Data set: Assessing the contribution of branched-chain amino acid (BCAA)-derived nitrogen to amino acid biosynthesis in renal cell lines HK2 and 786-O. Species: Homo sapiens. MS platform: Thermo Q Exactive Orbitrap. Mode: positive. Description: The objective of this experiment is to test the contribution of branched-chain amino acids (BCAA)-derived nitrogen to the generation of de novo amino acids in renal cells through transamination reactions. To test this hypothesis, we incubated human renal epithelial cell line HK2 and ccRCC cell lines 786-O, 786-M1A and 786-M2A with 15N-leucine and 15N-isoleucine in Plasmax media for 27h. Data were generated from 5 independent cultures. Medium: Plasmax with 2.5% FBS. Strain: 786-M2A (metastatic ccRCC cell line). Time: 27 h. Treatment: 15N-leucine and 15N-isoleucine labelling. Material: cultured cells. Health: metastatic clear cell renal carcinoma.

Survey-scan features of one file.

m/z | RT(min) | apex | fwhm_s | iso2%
250.079 | 4.07 | 3.2e5 | 14 | -
117.102 | 4.07 | 1.6e5 | 16 | -
432.067 | 4.07 | 9.5e4 | 26 | -
259.078 | 4.07 | 9.4e4 | 19 | -
111.066 | 4.09 | 1.2e6 | 9 | -
98.984 | 4.09 | 6.5e5 | 9 | -
310.234 | 4.09 | 3.7e5 | 136 | -
115.075 | 4.09 | 1.0e5 | 36 | -
119.089 | 4.11 | 9.3e5 | 6 | -
88.075 | 4.11 | 6.5e5 | 33 | -
226.128 | 4.11 | 1.0e5 | 23 | -
461.095 | 4.13 | 2.7e5 | 15 | -
205.120 | 4.13 | 2.6e5 | 10 | -
141.065 | 4.13 | 1.8e5 | 24 | -
460.099 | 4.15 | 2.0e5 | 14 | -
134.106 | 4.15 | 1.7e5 | 9 | -
220.169 | 4.15 | 1.2e5 | 9 | -
174.125 | 4.17 | 9.2e5 | 18 | -
111.117 | 4.17 | 8.4e5 | 8 | -
98.984 | 4.17 | 5.8e5 | 6 | -
173.128 | 4.17 | 4.6e5 | 16 | -
370.233 | 4.17 | 3.0e5 | 14 | -
217.055 | 4.17 | 2.7e5 | 15 | -
204.107 | 4.17 | 2.2e5 | 10 | -
177.062 | 4.17 | 2.0e5 | 13 | -
283.026 | 4.17 | 1.2e5 | 15 | -
217.068 | 4.17 | 9.4e4 | 28 | -
128.143 | 4.17 | 9.4e4 | 24 | -
80.049 | 4.17 | 9.2e4 | 46 | -
129.102 | 4.19 | 4.4e5 | 16 | -
371.229 | 4.19 | 4.3e5 | 11 | -
204.045 | 4.19 | 2.6e5 | 19 | -
142.116 | 4.19 | 1.1e5 | 51 | -
129.077 | 4.19 | 1.0e5 | 36 | -
131.053 | 4.19 | 9.7e4 | 13 | -
459.098 | 4.21 | 2.8e5 | 20 | -
204.141 | 4.21 | 2.4e5 | 14 | -
289.256 | 4.21 | 2.0e5 | 14 | -
179.048 | 4.21 | 1.3e5 | 16 | -
148.060 | 4.24 | 3.5e5 | 18 | -
419.313 | 4.24 | 2.1e5 | 15 | -
260.221 | 4.24 | 1.9e5 | 14 | -
165.086 | 4.24 | 1.3e5 | 13 | -
344.149 | 4.24 | 1.3e5 | 8 | -
136.075 | 4.26 | 9.6e5 | 46 | -
98.984 | 4.26 | 6.4e5 | 9 | -
212.058 | 4.26 | 5.2e5 | 18 | -
189.086 | 4.26 | 2.4e5 | 19 | -
131.047 | 4.26 | 2.3e5 | 13 | -
82.052 | 4.26 | 2.0e5 | 38 | -
306.180 | 4.26 | 1.8e5 | 28 | -
187.999 | 4.26 | 1.3e5 | 10 | -
209.091 | 4.26 | 1.3e5 | 14 | -
133.057 | 4.26 | 1.3e5 | 11 | -
133.107 | 4.26 | 9.2e4 | 15 | -
215.094 | 4.26 | 8.7e4 | 14 | -
111.117 | 4.28 | 9.8e5 | 6 | -
145.049 | 4.28 | 6.9e5 | 17 | -
116.070 | 4.28 | 5.0e5 | 17 | -
174.992 | 4.28 | 1.9e5 | 157 | -
184.058 | 4.28 | 1.4e5 | 9 | -
117.067 | 4.28 | 1.2e5 | 13 | -
204.152 | 4.30 | 7.7e5 | 13 | -
205.120 | 4.30 | 6.2e5 | 15 | -
119.083 | 4.30 | 4.9e5 | 8 | -
204.107 | 4.30 | 3.6e5 | 13 | -
85.028 | 4.30 | 2.2e5 | 9 | -
129.066 | 4.30 | 1.3e5 | 5 | -
144.102 | 4.32 | 3.6e5 | 34 | -
221.138 | 4.32 | 1.4e5 | 10 | -
100.112 | 4.34 | 1.1e6 | 5 | -
85.027 | 4.34 | 2.9e5 | 18 | -
204.204 | 4.34 | 2.9e5 | 18 | -
198.185 | 4.34 | 2.5e5 | 108 | -
106.050 | 4.34 | 1.5e5 | 9 | -
104.107 | 4.34 | 1.4e5 | 9 | -
333.188 | 4.34 | 1.3e5 | 13 | -
400.886 | 4.34 | 1.2e5 | 35 | -
118.067 | 4.36 | 2.3e5 | 13 | -
462.097 | 4.36 | 1.1e5 | 22 | -
204.039 | 4.36 | 9.8e4 | 14 | -
118.059 | 4.36 | 8.7e4 | 21 | -
118.070 | 4.38 | 4.2e5 | 19 | -
187.068 | 4.38 | 1.6e5 | 13 | -
118.099 | 4.41 | 1.0e6 | 14 | -
118.080 | 4.41 | 5.4e5 | 17 | -
118.078 | 4.41 | 5.1e5 | 10 | -
118.122 | 4.41 | 3.9e5 | 14 | -
119.083 | 4.45 | 1.1e6 | 17 | -
98.984 | 4.45 | 6.2e5 | 10 | -
118.120 | 4.45 | 5.9e5 | 20 | -
118.050 | 4.45 | 5.3e5 | 5 | -
128.070 | 4.45 | 2.0e5 | 5 | -
338.266 | 4.45 | 1.4e5 | 14 | -
288.191 | 4.45 | 1.3e5 | 13 | -
235.164 | 4.47 | 5.4e5 | 9 | -
140.068 | 4.49 | 3.8e5 | 15 | -
257.147 | 4.49 | 3.4e5 | 11 | -
176.139 | 4.49 | 2.8e5 | 17 | -
143.081 | 4.49 | 1.5e5 | 76 | -
328.331 | 4.49 | 1.4e5 | 10 | -
439.381 | 4.49 | 1.3e5 | 81 | -
282.029 | 4.49 | 1.1e5 | 9 | -
150.058 | 4.51 | 1.2e6 | 5 | -
111.117 | 4.51 | 1.0e6 | 22 | -
176.065 | 4.51 | 1.4e5 | 13 | -
115.075 | 4.51 | 1.4e5 | 8 | -
139.050 | 4.53 | 7.7e5 | 8 | -
118.093 | 4.53 | 5.6e5 | 11 | -
118.096 | 4.53 | 5.2e5 | 9 | -
291.069 | 4.53 | 4.1e5 | 17 | -
222.169 | 4.53 | 2.7e5 | 283 | -
461.095 | 4.53 | 2.7e5 | 15 | -
163.053 | 4.53 | 1.3e5 | 5 | -
167.106 | 4.53 | 1.1e5 | 30 | -
118.051 | 4.56 | 7.9e5 | 18 | -
371.229 | 4.56 | 3.7e5 | 13 | -
272.125 | 4.56 | 3.6e5 | 18 | -
370.233 | 4.56 | 2.6e5 | 17 | -
460.099 | 4.56 | 2.3e5 | 18 | -
137.045 | 4.56 | 2.2e5 | 17 | -
458.101 | 4.56 | 1.7e5 | 17 | -
235.153 | 4.56 | 1.3e5 | 8 | -
257.074 | 4.56 | 1.2e5 | 13 | -
118.074 | 4.58 | 1.0e6 | 15 | -
118.101 | 4.58 | 5.2e5 | 8 | -
216.058 | 4.58 | 2.0e5 | 19 | -
132.096 | 4.58 | 1.7e5 | 15 | -
155.106 | 4.58 | 1.3e5 | 8 | -
102.074 | 4.58 | 1.2e5 | 22 | -
132.117 | 4.58 | 1.1e5 | 14 | -
80.049 | 4.58 | 9.4e4 | 11 | -
132.107 | 4.60 | 1.9e5 | 10 | -
212.105 | 4.60 | 1.4e5 | 15 | -
132.086 | 4.60 | 1.3e5 | 10 | -
151.111 | 4.60 | 1.1e5 | 10 | -
418.315 | 4.60 | 1.0e5 | 24 | -
166.107 | 4.60 | 9.0e4 | 10 | -
98.984 | 4.62 | 6.4e5 | 8 | -
212.084 | 4.62 | 1.9e5 | 13 | -
118.102 | 4.62 | 1.5e5 | 6 | -
684.201 | 4.62 | 9.4e4 | 6 | -
213.123 | 4.64 | 5.9e5 | 69 | -
139.018 | 4.64 | 5.3e5 | 83 | -
137.079 | 4.64 | 1.1e5 | 18 | -
220.169 | 4.64 | 1.0e5 | 21 | -
164.091 | 4.66 | 2.0e5 | 18 | -
129.066 | 4.66 | 1.1e5 | 35 | -
220.177 | 4.66 | 9.4e4 | 26 | -
166.097 | 4.68 | 2.6e5 | 156 | -
156.174 | 4.70 | 7.5e5 | 19 | -
157.060 | 4.73 | 2.0e5 | 30 | -
151.032 | 4.73 | 1.5e5 | 98 | -
175.071 | 4.73 | 1.4e5 | 13 | -
151.057 | 4.73 | 9.8e4 | 19 | -
206.146 | 4.73 | 9.0e4 | 32 | -
123.055 | 4.75 | 1.1e6 | 59 | -
104.053 | 4.75 | 6.8e5 | 13 | -
98.984 | 4.75 | 6.2e5 | 10 | -
194.022 | 4.77 | 9.0e4 | 14 | -
199.180 | 4.77 | 8.8e4 | 33 | -
148.042 | 4.79 | 1.2e5 | 9 | -
234.014 | 4.79 | 1.0e5 | 14 | -
144.927 | 4.79 | 9.5e4 | 21 | -
150.051 | 4.79 | 9.2e4 | 14 | -
600.466 | 4.81 | 1.0e5 | 37 | -
141.113 | 4.83 | 1.2e6 | 12 | -
155.053 | 4.83 | 4.8e5 | 14 | -
102.055 | 4.83 | 1.7e5 | 19 | -
122.081 | 4.83 | 1.4e5 | 68 | -
214.120 | 4.83 | 1.2e5 | 55 | -
280.164 | 4.90 | 2.2e5 | 87 | -
140.053 | 4.92 | 1.1e5 | 24 | -
172.169 | 4.92 | 1.0e5 | 26 | -
270.180 | 4.92 | 9.5e4 | 56 | -
136.075 | 4.94 | 8.3e5 | 15 | -
223.128 | 4.94 | 2.5e5 | 18 | -
205.086 | 4.94 | 2.1e5 | 8 | -
254.993 | 4.94 | 1.2e5 | 65 | -
138.055 | 4.96 | 5.0e5 | 19 | -
204.086 | 4.96 | 3.4e5 | 57 | -
158.083 | 4.96 | 1.6e5 | 6 | -
221.091 | 4.96 | 1.2e5 | 9 | -
188.060 | 4.96 | 1.1e5 | 19 | -
176.091 | 4.96 | 9.9e4 | 20 | -
244.078 | 4.98 | 9.1e5 | 64 | -
194.048 | 4.98 | 1.5e5 | 37 | -
139.050 | 5.03 | 1.0e6 | 14 | -
146.060 | 5.03 | 9.5e5 | 8 | -
98.984 | 5.03 | 5.8e5 | 12 | -
207.104 | 5.03 | 2.2e5 | 22 | -
190.049 | 5.03 | 1.6e5 | 93 | -
186.076 | 5.03 | 1.4e5 | 34 | -
460.147 | 5.03 | 1.4e5 | 20 | -
322.153 | 5.03 | 1.1e5 | 42 | -
261.089 | 5.03 | 1.0e5 | 20 | -
155.117 | 5.03 | 1.0e5 | 83 | -
118.065 | 5.05 | 5.2e5 | 22 | -
289.053 | 5.05 | 3.0e5 | 27 | -
170.060 | 5.05 | 2.5e5 | 20 | -
